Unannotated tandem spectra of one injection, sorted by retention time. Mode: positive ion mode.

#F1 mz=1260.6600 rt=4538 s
1230.767   1000; 974.121   956; 1243.438   689; 975.977   663; 1225.864   661; 1119.153   612; 1129.195   604; 1116.072   546; 621.991   544; 1204.961   522; 962.158   516; 675.829   480; 652.540   457; 833.839   402; 1204.160   382; 1228.000   341; 794.008   275; 735.021   269.

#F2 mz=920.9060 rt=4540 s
621.707   1000; 664.838   760; 649.759   697; 636.857   614; 647.874   611; 903.367   595; 904.086   549; 902.603   525; 311.318   438; 860.852   411; 684.923   404; 549.809   399; 551.605   372; 648.749   370; 885.856   342; 668.640   326; 507.596   315; 593.729   303.

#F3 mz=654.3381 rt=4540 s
598.238   1000; 209.160   936; 227.000   892; 496.899   880; 326.763   846; 225.820   842; 91.917   831; 186.970   826; 216.932   774; 458.261   706.

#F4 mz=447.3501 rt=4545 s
289.138   1000; 141.060   818; 307.168   465; 99.046   247; 85.121   241; 149.014   65.

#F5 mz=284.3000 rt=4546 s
267.217   1000; 249.241   398; 266.278   127; 256.287   112; 158.159   109; 248.221   70; 247.288   61; 228.214   51; 267.957   37; 178.122   35.

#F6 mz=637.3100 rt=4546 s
581.248   1000; 637.310   335; 525.184   213; 393.089   60.

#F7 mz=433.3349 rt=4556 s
149.024   1000; 98.985   337; 244.999   222; 377.095   173; 321.032   107; 147.118   73; 418.035   59; 183.025   45; 356.677   42.

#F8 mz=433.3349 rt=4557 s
275.080   1000; 289.241   952; 141.088   865; 127.044   835; 377.133   435; 293.204   330; 320.998   321; 148.962   308; 415.469   250; 322.873   243; 307.219   242; 416.415   217; 378.150   87; 109.137   70; 278.993   68; 167.070   56; 215.252   52; 387.434   51.

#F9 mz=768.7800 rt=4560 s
509.583   1000; 452.553   734; 508.572   639; 523.600   548; 298.342   536; 354.406   462; 297.193   363; 451.513   323; 326.389   321; 299.274   260; 537.556   259; 353.349   248; 467.466   226; 425.488   222; 487.393   222; 536.577   214; 325.315   202; 627.715   184.

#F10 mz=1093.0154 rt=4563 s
679.717   1000; 707.756   992; 507.607   962; 623.560   812; 651.667   699; 423.520   693; 479.479   690; 819.687   589; 847.762   560; 749.792   536; 791.742   532; 763.796   486; 735.787   470; 693.662   465; 535.564   413; 777.849   389; 805.849   381; 269.308   328.

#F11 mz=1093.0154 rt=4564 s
451.438   1000; 623.582   920; 679.582   825; 735.828   765; 707.691   758; 651.669   583; 819.923   561; 903.967   507; 763.793   504; 847.927   499; 777.857   493; 721.831   473; 749.734   467; 792.033   406; 833.963   362; 637.598   350; 875.898   317; 395.452   305.

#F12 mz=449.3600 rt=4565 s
291.197   1000; 290.199   816; 141.101   714; 142.072   563; 431.452   506; 289.328   398; 309.210   331; 389.340   269; 99.072   259; 308.289   219; 432.342   181; 143.072   143; 307.205   136; 86.065   122; 393.136   111; 430.504   111; 413.380   108; 149.036   75.

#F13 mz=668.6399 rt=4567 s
650.675   1000; 651.500   688; 608.508   635; 311.190   334; 652.596   233; 623.301   230; 639.461   211; 613.424   195; 416.143   183; 606.495   169; 610.346   155; 535.516   144; 632.492   137; 415.037   131; 625.171   126; 509.396   119; 417.031   114; 345.376   103.

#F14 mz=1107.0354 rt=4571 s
833.884   1000; 805.846   748; 861.952   652; 693.744   419; 451.525   387; 904.093   307; 479.562   252; 637.550   239; 507.665   239; 889.971   238; 721.799   234; 665.544   226; 777.812   226; 707.727   204; 875.923   173; 735.790   157; 791.867   148; 932.035   138.

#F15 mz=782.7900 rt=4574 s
509.530   1000; 452.524   528; 508.683   489; 523.549   441; 537.575   430; 425.395   391; 765.741   380; 368.387   351; 311.302   337; 312.334   333; 340.414   333; 536.655   298; 341.407   291; 397.365   278; 339.394   273; 564.542   265; 395.442   259; 423.492   244.

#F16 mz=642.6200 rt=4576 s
625.631   1000; 624.559   989; 369.398   187; 195.136   182; 607.616   159; 581.475   152; 610.545   145; 589.444   114; 475.436   107; 529.785   103; 383.237   102; 584.547   97; 341.378   95; 163.110   88; 601.031   88; 537.601   85; 626.402   83; 397.214   78.

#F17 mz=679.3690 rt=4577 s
662.616   1000; 661.713   923; 311.282   196; 660.718   166; 623.577   163; 166.155   160; 647.633   158; 509.491   149; 383.694   141; 643.568   141; 538.535   130; 607.733   126; 617.945   125; 536.625   124; 388.300   115; 420.298   104; 619.401   98; 658.244   97.

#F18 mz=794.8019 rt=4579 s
423.449   1000; 451.471   965; 409.415   915; 381.414   794; 353.337   523; 507.583   480; 437.504   409; 395.433   396; 465.513   341; 325.320   310; 535.601   250; 493.563   201; 367.331   156; 523.591   145; 297.264   111; 339.353   99; 521.737   93; 777.733   80.

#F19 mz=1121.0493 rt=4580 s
707.558   1000; 735.739   986; 451.467   641; 819.950   611; 1121.041   580; 679.603   565; 847.868   558; 875.977   525; 833.876   476; 791.777   474; 763.784   472; 651.576   457; 479.541   456; 507.652   438; 917.933   429; 423.377   357; 904.039   323; 1103.437   315.

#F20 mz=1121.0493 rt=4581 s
735.719   1000; 707.739   690; 451.520   573; 679.698   558; 847.960   558; 861.888   549; 819.841   519; 479.512   483; 875.834   415; 833.899   405; 763.811   385; 903.983   381; 651.658   338; 889.940   322; 931.908   317; 507.594   254; 791.820   254; 693.740   228.

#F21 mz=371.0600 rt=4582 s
195.038   1000; 116.969   235; 268.952   81; 310.999   72; 147.118   51; 329.010   50; 135.118   44; 244.216   37; 162.137   35; 161.134   32; 136.121   30.

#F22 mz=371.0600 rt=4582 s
329.046   1000; 259.187   510; 244.218   358; 355.136   330; 288.332   315; 147.078   269; 234.231   247; 195.010   206; 260.322   199; 161.135   198; 243.270   196; 353.217   191; 162.146   166; 190.242   149; 258.264   146; 241.243   125; 295.096   118; 136.165   115.

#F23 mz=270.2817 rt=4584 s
158.129   1000; 252.225   601; 253.215   190; 210.041   87; 234.250   72; 229.121   47; 112.093   39; 159.144   36; 197.094   35; 196.124   33.

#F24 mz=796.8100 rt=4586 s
523.592   1000; 480.482   731; 537.644   692; 452.550   688; 508.566   536; 382.404   530; 509.692   521; 453.540   467; 551.593   408; 495.569   344; 424.482   312; 779.857   300; 383.383   285; 355.429   251; 326.374   242; 396.447   201; 536.738   196; 778.867   189.

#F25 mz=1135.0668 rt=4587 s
861.834   1000; 833.815   800; 889.885   344; 749.778   222; 721.570   178; 931.941   152; 423.466   124; 903.954   113; 875.871   111; 451.400   107; 395.400   99; 479.569   97; 693.660   94; 507.572   91; 847.914   78; 763.751   77; 805.817   74; 777.753   73.

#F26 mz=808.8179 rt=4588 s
423.454   1000; 535.666   581; 395.476   420; 507.608   352; 339.278   216; 311.347   206; 367.439   192; 537.552   177; 791.112   168; 549.644   116; 465.520   95; 493.581   86; 563.737   68; 521.669   65; 791.941   62; 424.097   61; 565.667   57; 381.468   55.

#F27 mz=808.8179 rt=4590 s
423.460   1000; 451.483   511; 535.593   451; 479.537   435; 395.451   426; 507.590   275; 311.303   199; 537.630   138; 549.566   117; 409.444   101; 791.501   84; 521.594   75; 381.457   62; 353.406   58; 790.400   47; 424.369   47; 563.722   45; 437.512   41.

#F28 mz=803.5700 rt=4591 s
219.160   1000; 220.144   711; 786.707   519; 786.010   421; 221.198   323; 407.480   248; 730.607   170; 709.332   160; 785.089   157; 729.644   87; 449.489   80; 710.317   72; 768.355   62; 197.236   62; 562.226   61; 425.465   58; 351.409   57; 417.450   57.

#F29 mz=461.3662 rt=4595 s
303.108   1000; 289.129   933; 141.123   673; 155.088   586; 307.176   533; 321.264   348; 443.534   283; 149.027   89; 415.419   72; 288.036   55; 444.432   50; 167.073   37; 425.190   34; 154.180   33.

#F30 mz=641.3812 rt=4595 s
123.118   1000; 95.087   638; 116.969   622; 283.260   594; 414.749   533; 90.959   513; 128.857   512.

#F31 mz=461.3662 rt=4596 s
289.120   1000; 303.226   854; 141.082   777; 155.065   410; 321.220   392; 99.127   353; 307.209   347; 149.067   134; 443.455   119; 425.359   43; 291.291   38; 444.374   37.

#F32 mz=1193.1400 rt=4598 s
891.870   1000; 890.880   601; 919.893   366; 918.929   199; 889.834   111.

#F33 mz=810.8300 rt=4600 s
424.487   1000; 425.457   790; 537.639   637; 452.525   561; 453.493   558; 480.547   479; 481.574   362; 793.759   329; 396.464   311; 508.668   296; 395.384   266; 368.383   249; 551.682   214; 451.517   210; 479.577   163; 369.419   157; 367.397   157; 466.492   148.

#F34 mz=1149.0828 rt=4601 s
875.962   1000; 763.833   810; 1149.069   766; 847.986   699; 819.897   641; 735.770   453; 889.929   422; 861.971   406; 903.939   386; 479.478   367; 791.793   357; 423.413   304; 707.526   274; 777.811   274; 507.686   269; 931.840   261; 833.908   249; 353.420   235.

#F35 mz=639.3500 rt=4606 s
583.252   1000; 527.188   304; 582.250   215; 394.095   82; 526.190   82; 331.133   62; 395.096   56; 433.158   55; 338.029   54; 525.212   46; 532.903   45; 106.938   42; 390.201   40; 193.139   37; 104.068   36; 215.019   35.

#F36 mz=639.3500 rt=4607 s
583.332   1000; 622.190   430; 582.321   248; 584.246   92; 387.280   89; 621.001   76; 433.249   70; 581.629   41; 445.546   41; 527.335   37; 415.324   33; 443.437   32.

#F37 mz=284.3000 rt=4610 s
267.260   1000; 249.253   543; 266.214   372; 248.202   179; 158.155   113; 256.265   67; 157.181   66; 247.312   61; 228.237   45; 151.103   36; 186.224   35; 156.127   34; 138.112   32; 164.111   31; 224.096   31.

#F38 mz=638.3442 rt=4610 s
582.250   1000; 526.187   247; 581.247   135; 393.089   80; 525.183   78; 394.093   72; 337.026   46.

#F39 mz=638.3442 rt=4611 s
582.312   1000; 581.388   181; 621.393   153; 583.262   65; 526.260   39.

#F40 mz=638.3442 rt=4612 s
582.320   1000; 621.461   139; 581.286   126; 583.284   60; 620.742   59; 526.353   30.

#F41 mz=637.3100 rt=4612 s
581.247   1000; 637.310   386; 525.184   182; 393.089   57.

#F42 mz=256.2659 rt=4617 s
238.229   1000; 228.270   561; 196.135   560; 239.154   527; 181.195   266; 180.060   229; 220.248   151; 211.176   149; 116.103   125; 124.109   109; 102.110   82; 163.110   79; 162.002   78; 246.001   76; 214.208   72; 201.140   67; 148.176   62; 210.234   53.

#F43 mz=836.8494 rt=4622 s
451.441   1000; 423.427   808; 479.520   525; 395.440   250; 367.322   164; 563.564   134; 493.571   117; 409.346   102; 535.630   94; 521.491   91; 565.623   83; 819.857   76; 465.523   63; 549.573   58; 577.716   46; 537.615   44.

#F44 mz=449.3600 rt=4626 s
291.234   1000; 141.068   948; 290.150   814; 309.158   674; 142.125   662; 289.129   373; 431.479   349; 308.235   334; 432.505   149; 143.105   139; 393.220   106; 430.746   79; 307.259   78; 150.019   71; 149.060   67; 433.239   58; 387.412   53; 242.283   47.

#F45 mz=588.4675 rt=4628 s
570.515   1000; 142.107   674; 571.543   606; 447.405   184; 554.244   178; 462.241   113; 425.766   110; 402.272   107; 406.389   106; 478.725   95; 576.068   91; 307.265   90; 506.477   86; 177.027   85; 358.250   79; 513.659   77; 224.109   77; 516.691   74.

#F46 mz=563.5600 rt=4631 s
282.253   1000; 509.549   637; 545.496   476; 293.158   405; 237.190   283; 507.521   179; 546.331   164; 313.336   137; 311.207   117; 367.351   108; 327.360   108; 547.044   104; 279.252   90; 489.535   88; 503.698   74; 145.128   73; 325.279   67; 353.304   59.

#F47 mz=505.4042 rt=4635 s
488.468   1000; 487.461   176; 478.338   171; 489.249   66; 449.440   54; 497.353   51; 139.068   47; 393.396   45; 283.081   41; 447.288   38; 223.193   31.

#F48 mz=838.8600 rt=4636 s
452.471   1000; 453.483   666; 480.573   617; 425.506   564; 451.519   534; 423.504   489; 508.710   462; 481.576   426; 479.549   319; 509.664   302; 565.585   241; 395.434   233; 368.321   203; 537.706   187; 791.677   156; 369.401   129; 507.719   125; 551.576   108.

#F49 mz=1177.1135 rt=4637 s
875.978   1000; 451.510   917; 763.816   818; 903.979   815; 791.868   706; 735.684   614; 423.502   603; 819.861   547; 890.024   486; 707.688   485; 861.931   480; 507.676   403; 932.093   362; 847.900   338; 395.484   318; 777.924   289; 918.067   259; 535.738   207.

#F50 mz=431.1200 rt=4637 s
98.985   1000; 316.927   168; 208.955   151; 210.952   77; 361.029   65; 375.169   51; 267.005   46; 95.087   46; 343.015   42; 340.056   40; 317.963   36; 202.202   36; 324.825   36; 131.155   34.

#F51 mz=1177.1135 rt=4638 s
875.859   1000; 791.857   903; 903.983   718; 763.833   698; 451.508   553; 507.603   499; 819.730   491; 735.730   490; 707.679   475; 423.474   451; 889.853   425; 917.915   362; 861.811   357; 395.434   325; 777.718   300; 847.922   229; 749.826   198; 805.913   173.

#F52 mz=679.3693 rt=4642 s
661.474   1000; 662.556   449; 645.649   233; 607.720   174; 623.549   131; 581.711   116; 423.196   114; 311.325   107; 584.049   104; 621.521   100; 532.262   98; 589.686   90; 195.018   79; 635.572   70; 536.427   69; 617.629   62; 329.154   62; 482.701   60.

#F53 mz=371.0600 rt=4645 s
328.965   1000; 259.164   330; 355.058   257; 352.997   233; 194.997   187; 129.020   154; 294.930   129; 241.128   118; 147.059   100; 310.992   86; 203.048   32.

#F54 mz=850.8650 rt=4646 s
479.511   1000; 465.451   738; 507.550   727; 451.455   691; 437.438   594; 423.450   563; 409.422   550; 493.559   475; 381.349   389; 535.589   287; 521.644   193; 353.383   165; 563.647   97; 850.858   94; 577.670   92; 549.758   72; 551.589   66; 832.992   42.

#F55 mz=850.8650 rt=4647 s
479.526   1000; 507.568   754; 465.540   736; 437.435   720; 451.468   678; 409.409   540; 423.425   539; 381.402   443; 535.579   291; 395.407   287; 353.357   182; 521.625   164; 367.395   136; 577.638   113; 833.884   65; 563.701   62; 579.603   61; 551.667   55.

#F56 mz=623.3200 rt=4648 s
623.322   1000; 117.011   325; 434.160   304; 417.163   205; 361.099   166; 433.158   154; 435.162   140; 353.190   74; 511.196   68; 147.117   59; 387.149   53; 165.031   52; 159.022   50; 271.208   47; 272.211   43; 378.097   42; 223.054   41; 215.085   40.

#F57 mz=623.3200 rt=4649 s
417.123   1000; 567.278   677; 511.198   244; 566.338   185; 361.072   169; 510.162   113; 434.236   82; 272.144   71; 336.222   56; 337.279   49; 605.686   44; 335.186   44; 433.197   43; 273.213   43; 271.229   37; 565.361   32.

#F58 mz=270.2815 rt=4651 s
158.058   1000; 252.229   240; 234.267   74; 210.234   66; 228.171   64; 212.200   59; 158.945   57; 213.163   54; 224.155   40.

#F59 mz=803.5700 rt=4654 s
219.188   1000; 220.144   785; 786.532   507; 785.679   443; 784.933   393; 730.459   338; 221.216   275; 767.875   155; 709.172   143; 728.766   116; 203.054   108; 676.861   95; 728.013   88; 745.407   86; 787.247   86; 435.392   84; 561.189   83; 505.282   75.

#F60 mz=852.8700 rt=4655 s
508.550   1000; 481.547   930; 452.517   752; 509.611   662; 438.513   643; 579.580   611; 537.668   563; 410.447   500; 467.480   479; 382.391   455; 409.446   436; 465.423   425; 439.431   421; 494.598   414; 551.635   392; 536.607   348; 495.534   345; 466.474   344.

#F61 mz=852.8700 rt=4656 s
452.538   1000; 508.574   998; 466.538   876; 509.547   773; 467.535   681; 424.486   632; 481.543   597; 537.578   543; 507.535   537; 423.494   494; 536.688   472; 551.719   466; 409.439   454; 381.401   426; 395.461   421; 437.525   418; 451.527   413; 354.429   402.

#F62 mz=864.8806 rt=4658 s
479.546   1000; 423.461   833; 451.518   721; 535.656   360; 846.757   190; 847.875   181; 577.427   142; 409.675   136; 289.055   128; 661.692   128; 437.512   115; 465.521   105; 804.621   95; 521.866   94; 591.618   85; 818.875   85; 563.706   77; 549.556   60.

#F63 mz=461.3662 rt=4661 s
289.200   1000; 303.101   645; 141.134   613; 155.106   502; 307.130   401; 99.092   385; 321.229   283; 85.072   233; 443.417   206; 288.276   102; 444.471   78; 345.383   44; 149.029   43; 167.037   42; 349.382   35; 405.322   32; 433.176   31.

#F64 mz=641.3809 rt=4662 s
194.925   1000; 623.523   596; 624.539   490; 585.365   327; 607.721   204; 570.811   105; 461.518   96; 579.333   94; 349.357   87; 237.227   83; 372.236   78; 523.660   74; 459.427   69; 369.398   64; 370.101   64; 279.252   62; 340.119   60; 482.530   59.

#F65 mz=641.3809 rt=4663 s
194.989   1000; 623.639   656; 624.327   467; 605.588   343; 585.482   336; 447.437   296; 599.856   277; 607.618   242; 561.746   192; 582.941   177; 613.537   159; 265.247   140; 557.685   138; 556.550   136; 235.143   126; 527.588   123; 283.996   116; 347.342   110.

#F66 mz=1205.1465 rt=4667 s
903.984   1000; 791.818   937; 763.785   792; 451.474   591; 819.889   586; 423.486   508; 917.872   457; 479.549   431; 847.986   338; 889.965   302; 861.919   300; 735.796   260; 353.403   223; 834.065   215; 946.039   208; 707.807   195; 931.960   195; 381.431   184.

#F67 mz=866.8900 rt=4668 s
480.654   1000; 849.919   638; 425.481   495; 507.697   448; 479.759   337; 424.521   278; 848.623   247; 494.799   230; 537.766   224; 423.483   224; 395.482   221; 451.488   212; 509.711   179; 778.622   174; 621.777   156; 535.544   132; 569.155   132; 618.634   126.

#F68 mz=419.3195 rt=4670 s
275.111   1000; 127.087   914; 401.359   740; 289.075   329; 148.932   302; 363.236   261; 293.103   214; 402.214   137; 261.252   136; 345.309   128; 307.122   126; 195.041   100; 107.111   94; 141.102   87; 167.066   79; 113.121   66; 359.360   57; 111.089   52.

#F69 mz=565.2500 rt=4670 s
327.339   1000; 299.308   980; 310.313   935; 282.281   917; 309.329   382; 281.298   382; 509.189   192; 565.253   190; 279.117   97; 271.208   88; 335.180   78; 453.125   77; 215.145   54; 223.053   53; 547.562   48; 95.086   38.

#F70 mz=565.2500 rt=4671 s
309.315   1000; 281.247   911; 509.164   767; 299.263   389; 327.395   351; 547.576   335; 282.336   269; 310.220   234; 335.182   151; 271.190   78; 279.052   64; 453.167   51; 215.086   42; 510.652   35; 241.268   33.

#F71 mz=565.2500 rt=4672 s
309.342   1000; 281.283   870; 509.226   608; 299.264   263; 547.664   251; 327.354   250; 282.286   182; 310.292   153; 335.195   108; 453.243   52; 271.306   49; 279.279   46; 241.232   40; 510.694   30.

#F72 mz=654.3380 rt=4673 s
637.271   1000; 635.628   66; 597.545   45; 598.341   41; 599.321   36.

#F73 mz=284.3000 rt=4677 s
267.292   1000; 249.290   503; 266.282   497; 268.104   35; 153.193   35; 165.211   32; 143.182   31.

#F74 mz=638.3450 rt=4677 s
582.250   1000; 526.187   285; 581.247   139; 393.088   108; 525.184   91; 394.093   72; 337.026   43.

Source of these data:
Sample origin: Mus musculus
Mass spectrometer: LTQ Orbitrap Velos
Study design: Lipidomics of mouse dendritic cells infected with wild-type West Nile virus (NY strain), compared with mock-inoculated and untreated cells. Cells were sampled over a time course from 0 to 24 hours with two biological replicates per condition.
Preparation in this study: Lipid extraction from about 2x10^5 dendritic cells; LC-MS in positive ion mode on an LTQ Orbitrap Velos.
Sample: method: lipidomics, positive mode, LTQ Orbitrap Velos; treatment: West Nile virus wild type (WNV-NY); time: 24 h; material: dendritic cells
Title: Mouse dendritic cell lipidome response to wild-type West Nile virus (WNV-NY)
